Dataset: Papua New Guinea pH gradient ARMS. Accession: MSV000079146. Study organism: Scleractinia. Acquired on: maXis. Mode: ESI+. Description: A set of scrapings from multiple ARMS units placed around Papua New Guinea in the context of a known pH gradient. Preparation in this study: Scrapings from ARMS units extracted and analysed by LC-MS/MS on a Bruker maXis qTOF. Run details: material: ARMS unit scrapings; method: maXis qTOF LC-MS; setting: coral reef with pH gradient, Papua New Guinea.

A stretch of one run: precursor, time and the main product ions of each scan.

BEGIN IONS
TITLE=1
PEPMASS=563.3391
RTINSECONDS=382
507.300 100
220.928 76
497.202 63
401.257 57
353.203 55
479.287 52
213.115 50
249.173 50
278.161 46
235.050 44
377.322 44
414.176 43
464.223 43
520.378 43
221.940 41
296.907 41
349.201 41
331.389 40
478.286 40
288.916 39
560.381 39
392.168 39
158.958 37
276.168 37
561.375 37
451.194 36
300.191 35
301.164 35
357.156 35
434.837 35
391.151 34
523.233 34
230.130 33
255.101 33
251.137 32
289.167 32
END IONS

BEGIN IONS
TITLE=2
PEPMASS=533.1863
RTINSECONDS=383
451.244 100
187.143 24
173.131 23
161.136 21
329.173 20
107.105 19
365.394 19
200.156 18
175.109 18
356.189 17
391.284 17
411.247 17
419.339 17
218.026 16
296.159 16
107.084 16
205.262 16
366.441 16
452.250 16
262.917 15
403.216 15
456.378 15
257.196 15
295.150 15
437.335 15
433.236 15
453.253 15
307.189 14
351.262 14
149.131 14
393.243 14
151.103 14
191.074 14
217.116 14
328.128 14
384.925 14
END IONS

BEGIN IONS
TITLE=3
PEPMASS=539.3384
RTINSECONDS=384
163.035 100
135.002 91
271.124 65
334.209 65
224.128 64
208.167 61
253.111 60
392.786 60
382.212 58
440.144 58
480.489 58
131.088 57
246.940 57
284.867 57
105.071 56
425.228 56
169.063 55
121.098 54
161.136 54
306.230 54
390.843 54
155.107 53
204.997 53
326.889 53
185.127 52
261.182 52
285.222 52
111.119 51
233.095 51
451.126 51
185.037 50
241.188 50
287.007 50
401.252 50
295.167 49
379.276 49
END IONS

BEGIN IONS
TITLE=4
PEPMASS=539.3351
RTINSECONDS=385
537.330 100
201.165 87
145.100 73
181.047 70
193.096 63
227.144 56
479.338 54
91.052 53
112.057 53
239.144 52
157.097 51
177.105 50
197.127 50
259.240 50
163.035 50
173.134 50
310.904 49
169.047 48
230.196 48
119.084 46
433.244 46
182.053 45
189.161 45
509.992 45
105.071 44
203.186 44
287.235 44
300.162 44
451.113 44
305.155 43
217.119 41
133.103 40
259.163 40
379.284 40
382.866 39
423.195 39
END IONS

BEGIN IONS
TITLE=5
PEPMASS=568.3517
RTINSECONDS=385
507.312 100
508.298 46
565.320 42
226.943 41
109.099 38
303.195 34
396.870 33
187.071 32
323.104 32
337.137 30
300.904 30
123.080 29
403.279 29
158.958 28
355.224 28
242.947 27
350.887 27
508.370 27
301.222 26
334.300 26
343.264 26
345.184 25
392.017 25
453.292 25
566.274 25
493.268 25
510.317 25
454.144 24
509.322 24
293.061 24
249.175 23
363.259 23
199.130 23
340.258 23
551.318 23
275.159 22
END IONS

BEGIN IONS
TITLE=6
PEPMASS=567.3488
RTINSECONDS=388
507.307 100
389.242 35
502.113 28
508.305 26
158.959 22
168.073 22
309.132 22
303.201 21
197.133 21
308.968 21
275.160 21
544.212 20
389.893 20
464.319 19
149.090 19
442.134 19
203.144 19
480.203 19
506.126 18
128.958 18
407.272 18
454.048 18
463.314 18
363.199 17
203.110 17
250.091 17
395.192 17
121.103 17
161.131 17
505.336 17
508.915 17
253.188 16
350.880 16
497.246 16
513.306 16
76.894 16
END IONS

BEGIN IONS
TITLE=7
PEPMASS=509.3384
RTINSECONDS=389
448.224 100
277.166 87
210.046 76
447.208 74
481.328 74
189.165 72
295.153 72
468.731 71
314.248 68
173.063 67
335.173 67
133.083 64
173.074 64
491.312 63
467.233 62
313.264 60
357.235 59
450.230 59
450.353 59
204.104 57
255.120 57
236.918 56
252.912 56
331.399 56
449.213 56
427.748 55
444.241 55
78.998 54
161.098 54
232.925 54
238.022 54
242.117 54
197.149 53
482.223 53
507.296 53
194.121 52
END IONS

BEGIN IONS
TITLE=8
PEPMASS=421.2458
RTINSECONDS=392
321.145 100
221.052 98
146.979 86
322.142 33
164.098 27
295.149 21
222.052 20
203.043 19
134.109 18
147.118 18
333.170 18
109.029 17
141.086 17
142.038 16
142.095 16
197.130 16
210.993 16
332.121 16
277.111 15
324.282 15
107.969 15
218.147 15
379.183 15
120.966 15
273.255 14
343.216 14
258.856 14
285.112 14
295.848 14
310.179 14
323.151 13
349.211 13
243.140 12
267.271 12
313.198 10
389.248 10
END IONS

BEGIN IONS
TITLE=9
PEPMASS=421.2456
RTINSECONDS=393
146.980 100
221.052 61
321.140 53
203.043 35
322.141 20
141.088 18
156.033 14
295.145 13
147.986 13
159.112 13
275.909 11
95.051 11
175.138 11
161.138 11
231.130 11
313.200 10
331.221 10
266.087 10
241.170 10
333.177 10
311.062 10
192.994 9
189.123 9
337.126 9
365.131 9
247.065 9
334.169 9
383.177 9
419.282 8
153.072 8
217.198 8
347.257 8
401.168 8
261.163 7
265.072 7
157.102 7
END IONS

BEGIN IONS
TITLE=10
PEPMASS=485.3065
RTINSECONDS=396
262.918 100
280.143 97
189.060 95
305.210 93
283.139 90
329.120 90
268.123 88
347.743 88
392.166 87
165.093 84
466.363 84
438.294 82
187.111 81
203.038 81
147.115 78
279.078 78
287.158 75
135.113 73
349.136 73
317.912 72
334.227 72
365.214 70
369.188 70
159.116 67
447.223 67
454.254 67
483.271 67
309.197 64
209.146 63
294.951 63
422.204 63
426.151 63
482.235 63
226.949 61
337.367 60
427.216 58
END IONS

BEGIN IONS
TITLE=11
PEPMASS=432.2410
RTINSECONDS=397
396.251 100
365.203 26
397.253 25
361.221 17
147.082 12
406.949 12
233.940 11
183.115 11
310.280 11
417.743 11
158.963 10
255.940 10
134.095 9
378.269 9
179.063 9
226.242 9
282.912 9
326.206 9
172.041 9
173.092 9
193.068 9
398.283 9
137.138 8
145.033 8
148.083 8
193.196 8
187.073 8
307.088 8
119.086 8
232.177 8
430.704 8
122.102 8
206.988 8
399.842 8
275.050 8
164.110 8
END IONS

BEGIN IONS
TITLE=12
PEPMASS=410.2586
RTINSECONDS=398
183.056 100
200.081 55
185.052 54
182.072 29
119.083 23
202.080 18
147.079 15
201.085 13
161.130 12
184.064 11
95.083 9
105.069 8
378.212 6
263.132 6
165.089 5
115.052 5
185.224 5
130.074 5
165.042 5
391.316 5
179.140 5
199.147 5
117.068 5
180.151 5
183.131 5
313.288 5
140.027 5
220.132 5
180.052 4
203.083 4
261.057 4
109.064 4
307.213 4
106.061 4
127.949 4
175.119 4
END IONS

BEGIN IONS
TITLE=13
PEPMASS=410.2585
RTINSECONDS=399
183.054 100
200.082 27
185.051 26
182.071 17
147.078 12
184.063 11
119.085 8
161.135 7
202.079 6
186.059 5
378.221 5
128.064 4
148.079 4
105.033 4
202.146 4
115.108 4
379.230 4
109.062 4
162.133 4
107.087 4
129.069 4
201.098 4
143.088 3
140.958 3
206.147 3
157.082 3
91.053 3
94.068 3
203.080 3
95.082 3
125.053 3
279.215 3
155.059 3
199.909 3
145.064 3
371.146 3
END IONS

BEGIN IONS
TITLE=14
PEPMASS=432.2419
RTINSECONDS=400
147.077 100
396.250 74
397.251 51
163.120 43
123.115 41
173.132 41
147.116 37
255.123 37
290.179 37
344.892 37
376.186 37
430.325 37
105.069 36
365.207 36
155.080 36
315.169 36
275.110 34
158.963 33
188.995 33
292.172 33
149.133 32
228.096 32
173.090 32
288.128 31
265.873 31
407.202 29
343.021 29
359.140 29
366.201 29
312.064 28
194.956 27
206.056 27
254.088 27
263.080 27
363.185 27
131.041 27
END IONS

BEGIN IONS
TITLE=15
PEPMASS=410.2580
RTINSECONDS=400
183.054 100
185.051 41
200.081 36
182.072 27
164.104 27
371.161 21
250.081 20
155.068 17
261.231 16
301.219 16
147.077 15
177.090 15
200.872 15
159.109 14
390.254 14
214.911 14
184.065 14
393.200 14
172.993 13
342.184 13
91.056 13
119.086 13
145.100 12
188.063 12
378.226 12
172.096 12
241.142 11
97.027 11
107.082 11
273.120 11
133.108 11
202.084 10
219.062 10
348.323 10
359.238 10
198.064 10
END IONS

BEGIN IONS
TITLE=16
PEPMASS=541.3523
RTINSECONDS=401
442.456 100
261.025 85
237.930 81
383.154 73
459.244 71
259.074 70
145.064 69
146.019 68
185.097 66
310.130 66
376.464 66
505.230 66
371.166 64
346.246 62
264.088 61
234.059 60
481.372 60
291.231 58
354.228 58
414.269 58
379.284 57
451.502 57
443.147 55
378.246 54
368.165 52
506.331 51
354.899 48
501.506 46
345.236 45
463.232 45
346.009 44
533.415 43
483.172 42
497.374 42
503.331 42
383.057 40
END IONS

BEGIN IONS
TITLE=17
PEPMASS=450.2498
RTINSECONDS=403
448.220 100
365.190 17
437.190 16
192.141 15
107.082 14
258.284 14
402.154 14
363.188 14
263.059 14
364.213 13
420.168 13
95.084 12
335.161 12
271.171 12
279.146 12
445.225 12
158.964 12
378.123 11
409.194 11
414.272 11
236.931 11
343.188 11
359.213 11
391.235 11
448.332 11
324.897 10
302.793 10
380.189 10
391.286 10
411.258 10
185.133 10
394.220 10
447.192 10
212.894 9
220.051 9
420.221 9
END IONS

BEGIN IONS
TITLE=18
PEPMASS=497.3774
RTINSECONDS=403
287.155 100
291.142 66
259.165 59
292.150 56
286.153 47
265.163 46
495.343 34
270.143 31
119.088 31
175.149 29
359.711 27
439.231 27
170.043 26
288.160 26
355.217 26
385.157 26
437.231 26
491.812 26
419.186 25
300.919 25
285.144 24
414.250 24
264.151 24
374.236 24
136.117 23
220.937 23
321.158 23
423.303 23
494.241 23
459.220 23
224.764 22
236.153 22
389.273 22
396.198 22
158.964 21
169.076 21
END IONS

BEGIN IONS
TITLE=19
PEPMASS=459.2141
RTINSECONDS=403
385.160 100
321.167 51
303.159 37
133.099 17
145.097 16
386.164 16
229.156 16
403.161 14
137.134 14
219.136 13
325.138 13
257.155 12
213.155 12
326.141 11
177.053 11
275.162 10
299.160 10
130.125 10
131.046 10
187.109 10
163.080 9
186.098 9
288.251 9
141.068 9
189.135 9
191.020 9
261.231 9
304.166 9
175.115 8
175.039 8
325.162 8
195.076 8
223.141 8
121.097 8
285.144 8
147.115 8
END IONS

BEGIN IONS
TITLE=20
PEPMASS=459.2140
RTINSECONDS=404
385.162 100
321.165 37
303.159 25
386.169 21
322.172 19
285.148 18
327.124 18
173.132 17
229.159 17
457.308 16
257.155 14
403.170 14
344.155 13
315.135 13
109.099 12
253.108 12
385.961 12
326.160 11
175.033 11
179.029 11
304.157 11
239.138 11
165.089 11
180.098 10
201.014 10
299.164 10
161.131 10
258.171 10
289.146 10
330.010 10
278.070 10
325.146 10
154.939 9
275.170 9
405.177 9
165.011 9
END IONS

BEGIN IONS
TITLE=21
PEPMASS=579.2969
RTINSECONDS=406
309.114 100
327.126 38
310.117 16
328.130 13
315.139 12
311.115 12
184.068 10
301.138 9
273.113 7
311.138 7
577.254 6
309.188 6
270.311 6
407.230 5
185.135 5
199.043 5
271.314 5
495.242 5
217.025 5
151.003 5
344.157 5
283.096 5
111.043 5
143.083 5
302.139 5
207.137 4
304.988 4
329.232 4
395.239 4
307.224 4
312.142 4
133.099 4
220.939 4
345.199 4
314.332 4
551.197 4
END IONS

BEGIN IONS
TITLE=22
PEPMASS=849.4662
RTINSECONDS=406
309.115 100
310.116 35
327.125 30
315.134 20
328.130 19
576.225 14
375.275 13
459.200 11
311.154 11
313.154 11
433.057 10
825.428 10
581.185 10
714.234 9
608.287 9
387.240 9
487.082 9
577.071 9
425.097 8
731.259 8
846.476 8
332.109 8
66.043 8
371.173 8
458.221 8
313.109 7
317.143 7
460.200 7
577.246 7
598.308 7
681.129 7
419.270 7
601.833 7
414.216 7
445.080 7
309.212 7
END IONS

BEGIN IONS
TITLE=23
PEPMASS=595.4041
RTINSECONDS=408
315.136 100
511.322 84
431.212 76
363.187 74
288.919 73
114.062 72
218.111 72
316.152 72
249.109 69
303.052 68
317.193 68
526.186 68
428.040 66
279.175 65
291.241 63
318.215 63
322.861 63
351.211 63
375.198 63
312.229 62
512.333 62
220.936 61
533.267 60
477.206 57
125.006 56
173.076 56
184.078 56
270.312 56
459.193 55
508.231 54
295.218 52
311.206 52
333.853 52
451.041 51
557.462 51
571.182 51
END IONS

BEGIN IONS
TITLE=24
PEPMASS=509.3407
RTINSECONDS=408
299.156 100
298.149 72
277.158 56
507.327 36
278.161 28
301.160 25
276.149 23
426.264 18
300.163 17
247.178 15
465.332 15
284.149 15
403.288 15
275.148 14
263.122 14
299.227 13
371.163 13
143.088 13
269.142 13
289.146 13
386.221 13
497.352 12
297.246 12
357.170 12
491.310 12
449.934 12
109.097 12
363.214 12
234.158 11
409.152 11
263.164 11
319.234 11
175.146 11
214.127 11
256.214 11
305.155 11
END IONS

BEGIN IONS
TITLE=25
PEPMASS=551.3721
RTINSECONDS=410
549.255 100
179.028 80
129.981 78
493.315 76
489.362 72
129.071 71
119.086 70
209.133 70
354.175 70
141.093 69
472.275 67
491.215 67
301.748 65
151.108 64
227.111 64
477.902 64
498.733 64
253.169 63
143.084 62
232.130 62
241.124 62
321.154 62
521.217 62
403.196 60
509.053 60
221.093 59
429.244 58
375.187 56
453.102 55
217.119 53
184.067 52
265.176 52
323.215 52
345.007 52
467.216 52
491.330 52
END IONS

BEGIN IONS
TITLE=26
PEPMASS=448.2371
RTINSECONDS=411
412.245 100
420.224 70
335.160 57
422.216 55
232.168 54
384.247 49
413.243 47
257.165 46
208.164 41
203.064 40
251.162 37
271.055 33
111.003 32
160.921 32
288.192 32
353.152 32
365.205 32
135.079 31
336.166 31
204.069 31
287.193 30
167.997 30
275.226 30
358.221 30
351.129 29
352.162 29
385.266 29
421.179 29
107.082 28
377.194 28
428.213 28
187.144 27
244.093 27
392.190 27
135.102 27
233.174 27
END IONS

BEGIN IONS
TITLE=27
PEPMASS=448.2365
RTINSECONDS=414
324.196 100
158.019 97
363.237 96
342.177 93
180.106 90
354.861 90
420.229 82
315.077 81
407.266 76
347.121 73
375.187 73
412.244 73
172.060 72
430.267 72
307.228 68
242.200 66
356.246 66
413.257 66
240.136 63
446.185 63
149.128 62
336.188 62
355.015 62
177.087 60
227.949 60
281.101 60
236.918 59
266.910 59
359.189 59
364.223 59
389.303 56
420.290 56
236.137 54
314.103 54
401.172 54
286.179 51
END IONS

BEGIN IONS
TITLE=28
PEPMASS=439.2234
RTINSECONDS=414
133.083 100
320.655 98
128.964 97
147.065 95
338.044 95
420.326 95
165.050 92
406.283 92
151.106 90
209.040 90
335.187 90
336.856 90
361.244 90
419.193 90
281.178 88
195.048 86
378.234 83
183.093 81
319.142 81
377.221 80
437.294 80
159.111 78
220.936 76
171.043 75
222.941 75
400.125 71
221.007 69
307.165 69
363.237 69
165.007 68
192.052 68
437.234 68
265.196 66
340.908 64
433.298 64
437.263 61
END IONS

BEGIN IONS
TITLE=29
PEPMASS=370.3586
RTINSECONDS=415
244.224 100
205.188 93
173.095 89
242.975 75
175.135 69
240.056 69
118.880 67
284.088 67
291.156 67
325.319 67
236.067 65
130.063 63
133.101 61
185.073 60
198.962 60
328.296 59
331.207 59
311.228 56
280.071 52
225.764 51
340.133 51
202.047 49
273.199 48
351.118 45
159.001 43
188.150 41
336.239 33
271.317 32
325.344 32
END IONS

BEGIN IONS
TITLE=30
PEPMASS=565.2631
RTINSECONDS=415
547.230 100
537.241 53
549.237 47
519.252 46
204.092 41
562.389 41
231.008 37
161.095 36
475.198 35
548.983 34
489.226 32
548.272 31
145.102 30
196.074 30
498.350 29
509.249 29
563.306 29
457.228 28
191.140 28
519.221 28
563.355 28
158.970 27
173.126 27
345.220 27
505.352 26
148.126 25
283.136 25
295.169 25
327.933 25
520.271 25
371.249 25
539.256 25
548.233 25
294.923 24
463.217 24
497.368 24
END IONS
